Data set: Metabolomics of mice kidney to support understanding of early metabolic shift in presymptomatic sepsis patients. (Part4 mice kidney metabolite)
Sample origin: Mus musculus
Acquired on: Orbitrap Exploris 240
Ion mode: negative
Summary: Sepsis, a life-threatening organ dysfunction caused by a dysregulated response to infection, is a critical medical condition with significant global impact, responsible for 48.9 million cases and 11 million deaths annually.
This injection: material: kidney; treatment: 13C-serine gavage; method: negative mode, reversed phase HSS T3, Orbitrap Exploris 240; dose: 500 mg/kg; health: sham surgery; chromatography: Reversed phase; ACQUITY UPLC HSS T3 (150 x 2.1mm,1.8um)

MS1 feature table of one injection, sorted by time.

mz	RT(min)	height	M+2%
913.585	8.81	2.8e5	23
162.982	8.81	2.5e5	-
822.612	8.81	2.3e5	-
906.540	8.81	2.3e5	-
91.626	8.81	2.2e5	-
134.865	8.81	2.1e5	-
737.497	8.81	2.0e5	-
110.976	8.81	2.0e5	-
523.289	8.81	1.9e5	-
709.465	8.81	1.8e5	-
469.264	8.81	1.6e5	-
647.206	8.81	1.4e5	-
574.144	8.81	1.4e5	-
945.522	8.81	1.2e5	-
501.202	8.81	1.1e5	-
157.931	8.81	1.1e5	-
93.957	8.81	9.9e4	-
557.198	8.81	9.8e4	-
935.512	8.81	9.8e4	-
159.869	8.81	9.7e4	-
203.074	8.81	9.6e4	-
136.863	8.81	9.4e4	-
687.192	8.81	9.2e4	-
509.235	8.81	9.1e4	-
705.168	8.81	8.5e4	-
146.966	8.81	6.8e4	-
615.193	8.81	6.6e4	-
186.934	8.81	6.3e4	-
623.227	8.81	6.1e4	-
75.009	8.81	5.2e4	-
579.218	8.82	2.7e5	-
624.215	8.82	2.2e5	-
609.251	8.82	1.9e5	-
527.275	8.82	1.8e5	-
455.187	8.82	1.7e5	-
572.147	8.82	1.6e5	-
561.174	8.82	1.1e5	-
633.226	8.82	1.0e5	-
703.165	8.82	9.1e4	-
569.306	8.82	8.6e4	-
175.942	8.82	7.6e4	-
695.210	8.82	7.0e4	-
189.940	8.82	6.5e4	-
593.273	8.82	6.3e4	-
180.879	8.82	6.3e4	-
615.268	8.83	2.4e5	-
559.176	8.83	2.3e5	-
394.152	8.83	2.1e5	-
693.211	8.83	2.1e5	-
761.198	8.83	1.4e5	-
692.204	8.83	1.4e5	-
393.249	8.83	1.2e5	-
390.906	8.83	8.8e4	-
677.238	8.83	8.7e4	-
793.136	8.83	8.4e4	-
544.204	8.83	7.4e4	-
548.196	8.84	2.8e5	-
569.206	8.84	1.6e5	-
445.149	8.84	1.5e5	-
377.162	8.84	1.5e5	-
446.161	8.84	1.4e5	-
367.906	8.84	9.2e4	-
436.132	8.85	1.3e5	-
300.067	8.85	1.0e5	-
223.901	8.87	9.7e4	-
219.951	8.87	9.3e4	-
205.883	8.89	5.1e4	-
276.874	8.89	4.9e4	-
379.156	8.93	2.5e5	-
544.997	8.93	1.8e5	-
511.963	8.93	1.2e5	-
530.024	8.93	1.1e5	-
219.951	8.93	9.6e4	-
513.960	8.93	9.0e4	-
661.061	8.93	6.7e4	-
519.995	8.93	5.9e4	-
285.853	8.93	4.7e4	-
447.144	8.94	1.3e5	-
600.008	8.94	1.1e5	-
457.099	8.94	9.5e4	-
225.799	8.94	8.0e4	-
525.087	8.94	6.7e4	-
171.879	8.94	4.8e4	-
349.836	8.95	8.9e4	-
396.146	8.95	8.6e4	-
593.074	8.95	6.6e4	-
515.131	8.95	5.7e4	-
133.907	8.96	1.6e5	-
222.901	8.98	4.8e4	-
610.810	9.02	5.1e4	-
408.101	9.05	2.2e5	-
398.072	9.05	1.3e5	-
223.901	9.05	1.2e5	-
418.130	9.05	1.1e5	-
400.069	9.05	7.7e4	-
431.107	9.05	5.5e4	-
410.098	9.05	5.5e4	-
421.078	9.06	6.1e4	-
482.137	9.07	1.1e5	-
219.952	9.07	1.1e5	-
550.125	9.07	7.7e4	-
383.220	9.07	5.7e4	-
476.104	9.07	4.9e4	-
495.115	9.08	3.0e5	35
459.138	9.08	2.1e5	-
514.148	9.08	1.5e5	-
508.086	9.08	6.6e4	-
510.083	9.08	6.0e4	-
444.165	9.08	5.8e4	-
462.878	9.11	7.4e4	-
136.863	9.11	5.7e4	-
522.192	9.13	8.0e4	-
443.332	9.14	3.0e5	-
542.249	9.14	1.5e5	-
532.220	9.14	1.4e5	-
126.874	9.14	4.7e4	-
489.214	9.15	1.7e5	-
557.201	9.16	1.1e5	-
506.204	9.16	7.8e4	-
271.228	9.17	6.2e4	-
688.752	9.20	8.0e4	-
406.121	9.21	4.8e4	-
462.878	9.25	7.8e4	-
408.101	9.26	3.6e5	30
430.130	9.26	1.5e5	-
421.078	9.26	1.4e5	-
418.130	9.26	1.2e5	-
373.204	9.26	1.0e5	-
520.161	9.26	9.8e4	-
480.103	9.26	8.9e4	-
431.107	9.26	8.4e4	-
423.075	9.26	7.3e4	-
470.074	9.26	5.4e4	-
434.049	9.26	5.1e4	-
709.990	9.27	1.2e5	-
510.133	9.27	1.1e5	-
598.854	9.27	6.0e4	-
436.046	9.27	5.9e4	-
402.066	9.27	5.6e4	-
115.903	9.28	5.9e4	-
476.089	9.28	5.7e4	-
266.919	9.28	4.8e4	-
175.962	9.29	7.0e4	-
250.145	9.30	8.5e4	-
371.291	9.31	8.0e4	-
471.837	9.32	4.7e4	-
485.279	9.33	3.9e5	-
361.166	9.39	8.1e4	-
529.305	9.40	2.4e5	-
461.159	9.40	1.5e5	-
544.268	9.40	1.3e5	-
494.192	9.40	8.4e4	-
378.157	9.40	6.6e4	-
675.077	9.40	6.1e4	-
529.146	9.40	4.8e4	-
505.172	9.41	1.2e5	46
410.162	9.41	8.8e4	-
515.201	9.41	6.0e4	-
482.166	9.42	3.2e5	71
393.172	9.42	3.0e5	-
502.224	9.42	1.1e5	-
471.115	9.42	9.2e4	-
539.102	9.42	8.0e4	-
607.090	9.43	6.0e4	-
564.197	9.43	5.8e4	-
355.158	9.44	6.0e4	-
117.929	9.44	5.2e4	-
520.140	9.44	5.2e4	-
158.901	9.44	5.0e4	-
374.132	9.44	4.8e4	-
492.195	9.46	2.6e5	-
485.166	9.46	6.2e4	-
212.921	9.46	5.6e4	-
573.332	9.47	1.9e5	-
309.857	9.47	4.8e4	-
518.143	9.48	6.6e4	-
274.859	9.49	5.2e4	-
304.915	9.50	5.3e4	-
187.861	9.50	4.9e4	-
617.357	9.52	1.1e5	-
223.902	9.53	1.3e5	-
666.060	9.55	5.6e4	-
661.384	9.56	6.4e4	-
390.873	9.60	4.8e4	-
223.901	9.63	1.2e5	-
620.764	9.66	8.6e4	-
452.923	9.69	4.9e4	-
312.836	9.77	1.9e5	-
425.170	9.77	6.2e4	-
411.881	9.83	5.3e4	-
223.902	9.85	1.2e5	-
322.889	9.85	4.9e4	-
219.951	9.88	1.1e5	-
337.206	9.92	3.6e5	-
219.833	9.94	5.5e4	-
260.902	9.94	4.8e4	-
500.784	9.96	5.4e4	-
612.331	9.97	3.3e5	-
304.909	9.97	7.0e4	-
596.010	9.98	2.4e5	57
585.981	9.98	6.0e4	-
171.932	9.98	5.3e4	-
475.175	9.99	5.7e4	-
407.187	10.00	1.2e5	-
588.331	10.01	2.1e5	-
294.954	10.01	5.2e4	-
524.279	10.01	5.2e4	-
564.331	10.04	4.0e5	-
341.076	10.05	1.8e5	-
318.070	10.05	1.1e5	-
299.096	10.05	1.0e5	-
390.098	10.05	7.0e4	-
175.962	10.05	5.4e4	-
500.279	10.06	1.3e5	-
159.869	10.08	5.1e4	-
210.884	10.13	4.9e4	-
219.951	10.15	1.1e5	-
175.962	10.16	5.6e4	-
102.942	10.18	5.4e4	-
223.901	10.21	1.1e5	-
381.232	10.22	2.7e5	-
688.752	10.23	5.1e4	-
219.951	10.26	9.3e4	-
597.790	10.37	4.7e4	-
425.258	10.43	1.6e5	-
673.742	10.43	4.9e4	-
355.158	10.51	4.9e4	-
219.845	10.54	4.9e4	-
582.881	10.55	6.3e4	-
304.915	10.55	6.1e4	-
180.879	10.55	4.8e4	-
469.284	10.56	1.1e5	-
302.874	10.56	5.2e4	-
115.921	10.60	3.2e5	-
160.977	10.60	5.5e4	-
223.901	10.64	1.2e5	-
426.103	10.65	9.4e4	-
436.132	10.65	6.4e4	-
428.100	10.65	5.7e4	-
219.951	10.67	1.1e5	-
513.311	10.68	5.3e4	-
462.878	10.71	8.5e4	-
175.962	10.71	5.6e4	-
507.876	10.72	5.0e4	-
321.211	10.75	6.4e4	-
604.792	10.75	4.9e4	-
223.902	10.78	1.2e5	-
426.829	10.78	4.8e4	-
686.752	10.82	5.2e4	-
223.901	10.84	1.2e5	-
121.923	10.86	5.6e4	-
223.901	10.88	1.2e5	-
212.921	10.88	5.2e4	-
322.889	10.89	5.7e4	-
209.923	10.90	9.6e4	-
500.784	10.94	5.0e4	-
175.942	10.95	4.9e4	-
230.869	10.95	4.8e4	-
223.901	10.96	9.9e4	-
223.901	11.04	1.1e5	-
271.228	11.05	5.3e4	-
566.346	11.08	5.1e4	-
393.894	11.09	4.7e4	-
355.158	11.10	4.7e4	-
100.926	11.11	4.7e4	-
175.962	11.13	5.7e4	-
330.899	11.16	4.7e4	-
223.902	11.19	1.2e5	-
292.883	11.20	4.8e4	-
322.888	11.22	4.8e4	-
223.902	11.24	1.2e5	-
304.915	11.26	6.2e4	-
100.926	11.28	5.3e4	-
198.864	11.28	4.9e4	-
561.865	11.28	4.7e4	-
199.900	11.38	5.1e4	-
673.742	11.42	4.9e4	-
115.921	11.44	3.9e5	-
597.790	11.44	4.9e4	-
266.919	11.52	4.9e4	-
622.760	11.54	5.1e4	-
747.691	11.57	4.7e4	-
209.919	11.58	5.2e4	-
223.902	11.65	1.3e5	-
115.921	11.72	2.9e5	-
297.827	11.75	4.8e4	-
219.833	11.76	5.8e4	-
680.058	11.77	1.0e5	-
670.029	11.77	6.0e4	-
672.026	11.77	4.9e4	-
197.808	11.87	4.8e4	-
180.879	11.89	5.6e4	-
115.921	11.95	3.8e5	-
175.962	11.99	7.0e4	-
223.901	12.02	1.3e5	-
356.130	12.03	9.2e4	-
115.921	12.09	3.1e5	-
223.901	12.12	1.2e5	-
219.951	12.15	1.2e5	-
304.915	12.15	6.0e4	-
209.919	12.16	4.8e4	-
87.925	12.22	4.8e4	-
454.135	12.41	7.9e4	-
464.164	12.42	1.2e5	-
474.192	12.42	9.3e4	-
304.915	12.42	7.3e4	-
487.169	12.42	4.8e4	-
456.132	12.43	5.4e4	-
115.921	12.44	3.9e5	-
102.938	12.44	4.8e4	-
175.961	12.44	4.8e4	-
313.837	12.44	4.7e4	-
209.923	12.49	7.3e4	-
271.893	12.50	4.8e4	-
219.951	12.55	1.3e5	-
115.921	12.60	4.0e5	-
312.836	12.60	1.9e5	-
158.901	12.60	5.4e4	-
198.864	12.60	5.1e4	-
298.857	12.60	5.0e4	-
175.962	12.61	6.3e4	-
426.829	12.63	5.1e4	-
223.901	12.64	1.1e5	-
197.808	12.72	4.8e4	-
116.929	12.78	3.3e5	-
223.902	12.82	1.2e5	-
212.921	12.84	4.9e4	-
573.789	12.88	5.1e4	-
223.901	12.93	1.1e5	-
660.710	12.94	4.8e4	-
414.851	12.96	4.7e4	-
159.869	12.99	5.8e4	-
464.164	13.01	3.5e5	32
487.170	13.01	9.2e4	-
490.111	13.01	8.8e4	-
536.166	13.01	7.7e4	-
766.053	13.01	6.9e4	-
526.137	13.01	6.3e4	-
458.129	13.01	6.0e4	-
542.180	13.01	5.7e4	-
477.141	13.02	1.8e5	42
492.109	13.02	6.2e4	-
532.151	13.02	5.5e4	-
604.792	13.02	4.7e4	-
474.192	13.03	1.4e5	-
429.267	13.03	5.5e4	-
223.902	13.14	1.4e5	-
496.790	13.16	5.8e4	-
462.878	13.39	5.1e4	-
418.846	13.39	4.7e4	-
219.951	13.41	1.1e5	-
223.902	13.44	1.4e5	-
198.864	13.47	4.8e4	-
322.888	13.50	4.8e4	-
223.901	13.51	1.1e5	-
136.863	13.51	5.0e4	-
175.962	13.59	5.8e4	-
686.752	13.60	5.0e4	-
201.859	13.61	1.1e5	-
673.742	13.62	4.9e4	-
223.901	13.67	1.2e5	-
372.901	13.72	5.6e4	-
190.888	13.72	5.5e4	-
462.877	13.75	7.1e4	-
219.833	13.78	8.4e4	-
162.934	13.79	4.9e4	-
175.962	13.80	6.6e4	-
480.811	13.82	4.7e4	-
223.902	13.85	1.1e5	-
624.754	13.86	5.0e4	-
212.921	13.87	5.7e4	-
157.863	13.98	4.9e4	-
480.811	14.01	4.8e4	-
223.902	14.05	1.2e5	-
402.867	14.08	4.8e4	-
115.921	14.15	2.8e5	-
604.792	14.21	5.2e4	-
223.901	14.24	1.2e5	-
462.878	14.25	6.9e4	-
115.921	14.28	3.6e5	-
292.883	14.28	4.7e4	-
212.921	14.30	4.9e4	-
456.132	14.41	1.1e5	-
440.155	14.42	5.8e4	-
410.198	14.43	7.7e4	-
480.180	14.43	7.1e4	-
498.138	14.43	5.6e4	-
383.189	14.44	3.7e5	-
402.163	14.44	2.5e5	37
428.187	14.44	9.0e4	-
102.938	14.44	5.9e4	-
454.135	14.46	1.7e5	-
223.902	14.46	1.2e5	-
450.184	14.46	1.2e5	-
446.103	14.46	7.0e4	-
452.181	14.46	5.1e4	-
445.239	14.46	5.0e4	-
474.192	14.47	3.7e5	-
464.164	14.47	1.9e5	36
460.213	14.47	1.7e5	-
470.198	14.47	9.4e4	-
712.458	14.47	7.7e4	-
312.172	14.47	5.1e4	-
473.191	14.48	7.0e4	-
309.857	14.48	5.4e4	-
487.170	14.50	7.8e4	-
444.106	14.51	8.1e4	-
462.878	14.60	6.6e4	-
672.779	14.61	5.1e4	-
256.867	14.67	4.8e4	-
223.901	14.72	1.2e5	-
175.962	14.90	5.5e4	-
